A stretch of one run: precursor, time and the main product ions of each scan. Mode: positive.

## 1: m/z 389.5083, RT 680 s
ms2 = [(95.0866,3),(108.0440,21),(110.0597,10),(123.1165,3),(136.0389,100),(138.0557,4),(154.0507,9),(164.0347,4),(192.0649,2),(220.0980,4),(234.1161,3),(239.2384,4),(248.1267,2),(348.2904,6),(374.2678,23)]

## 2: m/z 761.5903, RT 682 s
ms2 = [(184.0730,25),(185.0780,4),(377.2671,11),(378.2658,5),(381.2975,23),(382.2996,5),(399.2490,3),(403.2818,100),(404.2860,32),(405.2939,10),(407.3078,3)]

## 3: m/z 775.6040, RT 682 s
ms2 = [(118.0843,4),(281.0966,3),(299.2891,4),(357.2753,3),(381.2981,17),(382.3027,7),(382.3449,2),(391.2794,4),(392.2778,20),(393.2809,10),(395.2399,3),(395.3123,100),(396.3157,27),(397.3178,3),(399.2575,7),(403.2831,16),(414.2635,4),(415.2870,3),(419.3079,3),(420.2798,4),(438.2304,3),(773.5388,3)]

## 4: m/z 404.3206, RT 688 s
ms2 = [(99.9767,3),(103.0519,4),(109.1065,4),(116.9690,5),(117.9560,4),(119.9538,3),(120.0798,100),(121.0638,14),(121.0823,11),(149.0600,4),(166.0853,23),(174.1315,3),(177.0876,4),(179.9800,4),(200.1058,3)]

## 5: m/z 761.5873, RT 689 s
ms2 = [(184.0732,6),(381.2968,30),(382.3022,8),(399.2524,9),(400.2517,8),(401.2613,2),(403.2810,100),(404.2844,25),(405.2905,5)]

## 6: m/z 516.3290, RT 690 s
ms2 = [(95.0872,2),(104.0469,4),(132.0437,12),(134.0595,37),(135.0650,4),(144.0557,3),(160.0394,83),(161.0419,10),(178.0498,100),(179.0531,10),(196.0599,24),(197.0788,6),(198.0804,3),(238.0708,51),(239.0733,6),(257.2408,3),(516.3323,3)]

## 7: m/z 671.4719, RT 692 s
ms2 = [(111.1166,30),(123.1142,29),(148.9722,57),(168.9837,29),(174.9906,54),(187.0321,33),(198.9989,30),(201.0378,43),(209.0854,39),(213.0437,36),(237.1127,28),(251.1314,31),(259.0439,66),(273.0605,31),(281.2827,44),(329.1779,36),(343.1407,29),(370.1794,33),(382.2988,32),(629.4689,41),(669.4576,35),(671.4654,100)]

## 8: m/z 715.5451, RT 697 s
ms2 = [(125.0203,3),(335.2547,100),(336.2583,20),(337.2650,2),(403.2812,75),(404.2842,18),(405.2877,2)]

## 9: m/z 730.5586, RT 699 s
ms2 = [(109.1026,4),(136.0381,10),(154.0498,16),(184.0712,6),(245.2279,3),(247.2413,4),(250.1085,4),(253.2449,3),(263.2344,3),(264.1239,3),(278.1334,3),(299.2582,7),(306.1724,4),(320.1845,5),(334.2021,5),(335.2604,3),(348.2173,4),(353.1549,3),(400.2837,6),(418.2944,100),(419.2941,29),(420.3012,5)]

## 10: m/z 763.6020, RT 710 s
ms2 = [(184.0731,4),(379.2813,100),(380.2846,23),(381.2878,3),(407.3117,46),(408.3161,11)]

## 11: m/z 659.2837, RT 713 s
ms2 = [(167.0370,2),(189.0019,4),(199.0268,4),(203.0235,4),(209.0784,3),(217.0338,2),(238.0611,2),(252.0824,2),(255.0841,2),(256.0769,2),(336.1837,5),(337.1786,9),(338.1818,2),(339.1864,6),(354.1964,5),(355.1957,13),(356.1973,2),(357.1893,3),(368.1653,2),(377.2374,2),(657.4514,3),(659.2867,100)]

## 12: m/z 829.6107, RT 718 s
ms2 = [(387.2907,3),(403.2799,11),(404.2827,4),(405.2969,27),(406.3005,6),(407.3035,3),(447.2451,3),(447.3065,100),(448.3116,28),(449.3177,4)]

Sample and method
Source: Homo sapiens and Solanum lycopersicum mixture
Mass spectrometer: maXis
Study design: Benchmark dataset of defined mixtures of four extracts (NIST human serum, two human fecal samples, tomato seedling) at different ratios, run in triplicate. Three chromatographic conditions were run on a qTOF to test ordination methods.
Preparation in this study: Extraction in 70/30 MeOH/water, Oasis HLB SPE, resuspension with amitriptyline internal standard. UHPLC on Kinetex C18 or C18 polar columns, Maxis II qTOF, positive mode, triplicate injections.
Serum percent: 0
Material: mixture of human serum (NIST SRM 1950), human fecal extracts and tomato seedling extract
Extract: 70/30 methanol/water, SPE Oasis HLB
Title: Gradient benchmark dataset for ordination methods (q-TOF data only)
